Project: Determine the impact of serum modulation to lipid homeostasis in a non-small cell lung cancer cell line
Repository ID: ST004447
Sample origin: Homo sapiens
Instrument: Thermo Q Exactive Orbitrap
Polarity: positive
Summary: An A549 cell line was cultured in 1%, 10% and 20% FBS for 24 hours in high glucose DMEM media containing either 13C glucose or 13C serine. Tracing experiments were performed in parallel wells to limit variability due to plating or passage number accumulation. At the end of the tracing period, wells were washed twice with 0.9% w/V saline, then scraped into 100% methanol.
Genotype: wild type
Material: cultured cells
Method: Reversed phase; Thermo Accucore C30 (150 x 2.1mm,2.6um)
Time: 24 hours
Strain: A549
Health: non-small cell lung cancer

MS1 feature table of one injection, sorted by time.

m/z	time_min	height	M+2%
975.900	24.17	1.1e5	-
966.810	24.17	1.1e5	-
970.822	24.17	1.0e5	-
836.770	24.18	4.0e5	31
958.782	24.18	4.0e5	66
859.846	24.18	1.1e5	-
936.786	24.18	1.0e5	-
839.780	24.19	5.3e5	-
847.805	24.19	3.7e5	95
851.820	24.19	2.7e5	79
845.798	24.19	2.3e5	-
846.801	24.19	2.1e5	-
934.780	24.19	1.7e5	-
855.833	24.19	1.5e5	85
269.153	24.19	1.1e5	-
924.802	24.20	9.3e5	-
926.816	24.20	7.2e5	-
947.878	24.20	4.9e5	65
1276.352	24.20	2.4e5	-
933.834	24.21	6.9e5	-
945.872	24.21	4.0e5	-
911.838	24.21	3.7e5	-
907.824	24.21	2.3e5	-
951.890	24.21	2.0e5	53
932.768	24.21	1.7e5	-
942.802	24.21	1.3e5	93
541.291	24.21	1.1e5	-
935.839	24.22	1.0e6	-
941.860	24.22	7.4e5	71
915.851	24.22	3.7e5	58
810.754	24.24	8.3e5	17
913.844	24.24	4.2e5	-
910.834	24.24	1.9e5	-
923.878	24.24	1.4e5	66
969.849	24.24	1.0e5	-
866.810	24.24	3.4e5	-
896.851	24.24	3.2e5	-
594.550	24.24	3.0e5	-
815.709	24.24	1.4e5	-
888.746	24.25	3.8e5	19
